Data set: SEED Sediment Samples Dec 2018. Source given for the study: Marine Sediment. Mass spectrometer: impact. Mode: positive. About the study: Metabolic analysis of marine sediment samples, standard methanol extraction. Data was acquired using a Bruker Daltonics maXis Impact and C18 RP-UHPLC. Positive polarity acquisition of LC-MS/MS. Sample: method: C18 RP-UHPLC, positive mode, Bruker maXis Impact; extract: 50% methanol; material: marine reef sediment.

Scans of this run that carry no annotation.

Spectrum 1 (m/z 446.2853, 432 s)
# mz	norm. int.
89.0590	5
333.1855	5
343.2236	6
443.2982	21
443.3346	10
444.3044	7
444.3376	6
446.2855	100

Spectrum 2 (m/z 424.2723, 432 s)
# mz	norm. int.
324.3268	17
424.2736	100

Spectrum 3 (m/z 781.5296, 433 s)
# mz	norm. int.
738.0948	1
738.7711	1
781.5284	100

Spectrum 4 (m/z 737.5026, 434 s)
# mz	norm. int.
200.9530	1
307.2655	1
694.0762	1
694.7410	1
700.4233	1
735.4234	1
737.5025	100

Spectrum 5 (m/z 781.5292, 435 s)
# mz	norm. int.
133.0858	11
200.9536	8
216.9246	11
226.9495	12
307.2643	11
569.3101	8
649.4535	26
694.0689	14
694.4111	15
738.1002	16
738.4316	43
738.7722	24
739.1070	9
778.1334	6
778.4987	10
779.4885	9
779.9692	7
781.5323	100

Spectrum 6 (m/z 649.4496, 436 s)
# mz	norm. int.
307.2645	1
612.3763	1
649.4489	100

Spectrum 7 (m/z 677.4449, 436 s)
# mz	norm. int.
200.9507	5
216.9247	3
307.2610	7
606.4186	5
625.3570	2
635.3731	4
635.7085	3
653.7357	3
675.4143	5
675.9005	3
677.4422	100

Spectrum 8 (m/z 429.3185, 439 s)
# mz	norm. int.
158.9631	3
311.2944	28
312.2976	5
429.3203	100

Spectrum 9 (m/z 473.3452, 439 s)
# mz	norm. int.
128.9528	5
471.2331	10
473.3451	100

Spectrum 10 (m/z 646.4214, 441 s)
# mz	norm. int.
621.0402	20
625.3637	17
643.3941	43
644.0132	52
644.4095	45
646.4262	100

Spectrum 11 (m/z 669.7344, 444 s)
# mz	norm. int.
128.9519	5
133.0833	5
158.9669	5
200.9508	11
227.2012	4
262.9181	4
307.2640	7
625.3746	11
625.7103	11
650.0384	4
650.3851	5
655.3622	5
666.4161	5
666.8807	4
669.7286	100

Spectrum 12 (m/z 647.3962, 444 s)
# mz	norm. int.
81.0741	2
90.9766	2
109.1011	3
133.0867	3
226.9525	3
304.9133	2
307.2659	3
419.2236	2
621.3687	2
625.3674	14
625.7109	10
626.0421	9
627.7062	3
644.0204	3
644.3610	3
645.4158	45
647.3984	100

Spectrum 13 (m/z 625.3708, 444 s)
# mz	norm. int.
269.9387	1
331.9535	1
393.9695	3
413.9762	2
415.9746	1
455.9875	2
475.9958	3
477.9878	4
478.9866	1
540.0067	13
541.0109	2
558.0175	4
622.0287	100
623.0319	27
625.3701	5

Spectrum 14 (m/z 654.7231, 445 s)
# mz	norm. int.
133.0846	4
190.9240	3
307.2634	5
610.6965	8
611.0292	8
611.3637	6
611.4484	3
621.3817	3
640.0423	5
651.4080	4
651.8955	3
652.4180	4
654.7201	100

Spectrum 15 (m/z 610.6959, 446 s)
# mz	norm. int.
89.0605	2
109.1027	2
144.0746	2
200.9516	6
221.1404	2
227.1995	2
307.2607	6
437.2285	2
566.6722	3
567.0054	4
569.3199	2
575.3481	2
577.8553	2
607.3826	7
607.8903	7
608.3953	3
609.0175	2
610.6938	100

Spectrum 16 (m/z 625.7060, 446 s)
# mz	norm. int.
133.0845	2
289.9452	3
290.9290	2
307.2615	3
351.9601	3
393.9702	4
413.9808	3
415.9753	2
455.9850	6
475.9926	5
477.9866	7
478.9898	2
540.0065	21
541.0057	9
542.0173	3
558.0155	5
559.0186	3
581.3441	3
622.0286	96
623.0320	100
624.0328	17
625.7042	66

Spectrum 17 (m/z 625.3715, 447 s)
# mz	norm. int.
289.9405	1
331.9550	2
351.9617	1
393.9698	5
413.9765	2
415.9745	3
455.9880	3
475.9937	4
477.9905	5
478.9876	1
540.0056	14
541.0093	4
558.0174	5
559.0247	1
581.3416	1
622.0286	100
623.0316	27
625.3705	21

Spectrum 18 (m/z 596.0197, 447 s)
# mz	norm. int.
89.0602	2
95.0861	1
133.0811	1
200.9523	2
227.2020	1
262.9218	1
307.2608	4
393.2080	1
481.2651	1
525.2899	1
537.2878	1
552.3316	2
552.6638	1
558.8368	2
559.8497	1
563.3641	1
563.8582	1
581.3235	2
592.8530	2
593.3506	1
594.3475	1
596.0178	100

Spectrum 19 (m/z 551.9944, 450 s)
# mz	norm. int.
95.0837	2
109.0984	3
128.9525	2
133.0868	3
177.1124	2
226.9521	2
227.1983	2
307.2628	6
481.2659	3
514.8112	3
515.3084	2
519.3331	2
519.8320	2
548.8249	8
549.3249	2
551.9928	100

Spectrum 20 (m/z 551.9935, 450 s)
# mz	norm. int.
133.0837	2
149.1328	2
218.9174	2
226.9466	2
227.1963	3
307.2621	4
349.1891	3
361.1774	2
437.2359	2
449.2337	2
519.3315	9
519.8372	6
520.3409	4
525.2922	3
548.8229	7
549.3267	3
551.9938	100

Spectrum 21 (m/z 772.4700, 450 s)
# mz	norm. int.
89.0590	1
133.0853	2
177.1131	1
307.2633	5
308.2660	1
706.4282	2
706.9295	1
768.7927	1
769.4664	1
772.4687	100

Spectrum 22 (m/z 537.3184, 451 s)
# mz	norm. int.
80.9475	3
128.9538	5
200.9506	4
307.2630	7
454.2431	4
504.3022	5
537.3169	100

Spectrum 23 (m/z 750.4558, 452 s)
# mz	norm. int.
89.0590	1
133.0866	1
158.9637	1
226.9507	1
307.2607	3
308.2675	1
684.4146	3
684.9162	2
685.4214	1
747.4487	1
750.4551	100

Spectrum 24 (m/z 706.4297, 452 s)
# mz	norm. int.
89.0592	1
133.0849	1
177.1109	1
226.9510	1
307.2617	4
308.2683	1
640.3910	1
640.8925	1
703.4141	1
706.4283	100

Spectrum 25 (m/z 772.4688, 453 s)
# mz	norm. int.
89.0596	1
128.9545	1
133.0845	3
158.9617	1
177.1137	1
226.9515	2
255.2325	8
256.2339	1
307.2626	5
308.2649	1
362.9226	1
507.2711	2
706.4264	13
706.9305	7
707.4344	3
707.9373	1
724.4393	1
769.1210	1
769.4657	1
770.4665	1
772.4668	100

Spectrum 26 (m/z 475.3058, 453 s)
# mz	norm. int.
103.0744	2
200.9558	2
475.3056	100

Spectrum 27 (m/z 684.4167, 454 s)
# mz	norm. int.
89.0595	1
133.0852	2
134.0894	1
191.1794	1
216.9203	1
226.9506	1
227.2021	1
245.2222	1
255.2311	6
256.2330	1
307.2620	4
308.2659	1
507.2662	1
508.2704	1
581.3544	1
618.8835	1
640.3786	1
648.8890	1
681.4095	1
684.4165	100

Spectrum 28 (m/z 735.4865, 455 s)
# mz	norm. int.
305.2473	1
706.4293	2
706.9312	1
732.4925	1
735.4863	100

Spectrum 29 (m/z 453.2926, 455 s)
# mz	norm. int.
453.2934	100
453.3743	4

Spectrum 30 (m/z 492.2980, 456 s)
# mz	norm. int.
90.9769	4
128.9543	4
158.9635	4
265.0806	10
489.3317	4
489.8166	7
492.2974	100

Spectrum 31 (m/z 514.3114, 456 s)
# mz	norm. int.
227.1993	3
287.0619	4
514.3107	100

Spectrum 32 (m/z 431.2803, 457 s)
# mz	norm. int.
90.9777	31
158.9650	43
226.9485	9
311.2935	15
429.2181	13
429.2549	10
431.2792	100

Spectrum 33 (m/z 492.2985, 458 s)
# mz	norm. int.
90.9753	10
255.2299	31
256.2353	6
265.0835	6
281.2452	7
287.1458	6
492.2975	100

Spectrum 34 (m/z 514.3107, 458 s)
# mz	norm. int.
80.9494	3
287.1483	3
305.2501	3
511.3609	100
512.3608	41
514.3094	95

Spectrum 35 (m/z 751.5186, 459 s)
# mz	norm. int.
750.4583	5
750.9566	4
751.5182	100
751.9676	1

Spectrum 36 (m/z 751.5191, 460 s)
# mz	norm. int.
684.9146	1
751.5186	100

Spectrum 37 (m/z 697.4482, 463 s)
# mz	norm. int.
90.9772	1
158.9669	2
200.9527	1
281.2444	1
283.2664	3
284.2635	1
628.3907	1
655.3913	1
655.7406	2
656.0690	1
662.8970	1
671.7383	1
694.4289	28
694.9306	21
695.4341	10
695.9328	4
697.4500	100

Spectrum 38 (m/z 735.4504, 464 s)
# mz	norm. int.
128.9515	1
133.0853	2
144.0751	1
200.9525	2
218.9207	1
226.9530	2
283.2635	3
305.2478	4
307.2602	2
664.4681	2
669.9009	1
672.4003	1
733.4742	1
735.4506	100

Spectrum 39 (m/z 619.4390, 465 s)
# mz	norm. int.
289.9433	1
331.9530	1
351.9597	1
393.9699	2
413.9777	1
415.9719	1
455.9834	2
475.9960	1
477.9903	4
540.0060	8
541.0084	1
558.0168	3
596.6914	1
597.0262	1
597.3625	1
619.4390	100

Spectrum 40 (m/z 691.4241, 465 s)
# mz	norm. int.
226.9522	2
283.2635	1
307.2617	1
308.2637	1
626.0422	1
670.0696	1
688.9066	1
691.4232	100

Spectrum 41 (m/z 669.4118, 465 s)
# mz	norm. int.
200.9528	1
283.2617	1
307.2607	2
626.0427	1
626.3793	1
669.4107	100

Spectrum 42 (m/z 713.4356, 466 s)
# mz	norm. int.
200.9491	7
626.3892	4
647.4000	58
647.8960	45
648.3981	10
648.9032	3
677.3917	3
689.4257	4
711.4182	4
713.4352	100

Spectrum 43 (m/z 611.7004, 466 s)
# mz	norm. int.
97.0994	4
144.0752	4
200.9520	22
201.9637	4
216.9220	7
226.9471	4
278.2435	4
307.2607	4
309.2776	5
319.1713	5
336.9262	4
363.2420	4
567.3458	4
567.6746	10
568.0144	4
609.3063	4
609.3970	100
611.7007	69

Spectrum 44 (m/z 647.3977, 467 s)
# mz	norm. int.
307.2614	1
647.3965	100

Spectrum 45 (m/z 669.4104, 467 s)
# mz	norm. int.
158.9623	2
200.9526	9
216.9229	1
249.1151	1
307.2646	1
326.9025	1
603.3724	23
603.8741	17
604.3782	6
625.3851	1
667.3983	2
667.9052	2
669.4103	100

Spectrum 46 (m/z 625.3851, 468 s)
# mz	norm. int.
307.2632	1
331.9550	1
351.9590	1
393.9716	2
413.9755	1
415.9708	1
455.9892	1
475.9927	2
477.9912	3
540.0057	8
541.0079	1
558.0174	2
622.0283	63
623.0314	16
625.3842	100

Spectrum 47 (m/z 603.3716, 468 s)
# mz	norm. int.
307.2633	1
603.3718	100

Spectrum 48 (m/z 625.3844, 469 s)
# mz	norm. int.
331.9562	2
351.9603	1
393.9707	2
413.9767	2
415.9746	2
455.9892	3
475.9939	3
477.9887	4
540.0053	12
541.0087	3
558.0178	5
622.0283	100
623.0305	25
625.3845	67

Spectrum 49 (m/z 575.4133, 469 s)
# mz	norm. int.
89.0594	5
95.0844	3
121.1001	3
218.1014	3
221.1384	4
307.2604	10
309.2751	4
525.3024	3
538.3370	5
552.6648	5
552.9972	7
553.3273	4
575.4106	100

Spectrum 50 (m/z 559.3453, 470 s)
# mz	norm. int.
307.2623	1
559.3449	100

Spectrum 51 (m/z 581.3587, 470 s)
# mz	norm. int.
307.2607	1
581.3579	100

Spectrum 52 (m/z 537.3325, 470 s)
# mz	norm. int.
89.0599	1
307.2626	2
308.2664	1
537.3315	100

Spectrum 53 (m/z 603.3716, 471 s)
# mz	norm. int.
200.9505	7
216.9221	5
226.9473	4
537.3323	83
537.8323	47
538.3301	11
538.8351	3
603.3729	100

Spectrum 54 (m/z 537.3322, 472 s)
# mz	norm. int.
307.2627	1
537.3315	100

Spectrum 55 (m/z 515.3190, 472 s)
# mz	norm. int.
307.2625	1
515.3185	100

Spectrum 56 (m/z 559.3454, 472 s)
# mz	norm. int.
80.9470	1
90.9764	1
158.9634	1
226.9507	1
307.2625	1
308.2724	1
493.3075	5
493.8048	2
494.3109	1
559.3456	100

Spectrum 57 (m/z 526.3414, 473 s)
# mz	norm. int.
91.0553	5
128.9520	2
135.1153	2
144.0780	5
177.1137	4
190.9233	3
200.9552	2
216.9245	2
231.1198	6
263.2370	4
307.2634	17
308.2667	6
393.2144	6
493.3044	100
493.5326	2
493.8076	63
494.3090	15
494.8066	7
524.3304	4

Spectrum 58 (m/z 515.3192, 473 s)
# mz	norm. int.
307.2622	2
515.3190	100

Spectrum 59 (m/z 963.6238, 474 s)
# mz	norm. int.
963.6232	100

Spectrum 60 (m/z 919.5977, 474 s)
# mz	norm. int.
919.5980	100
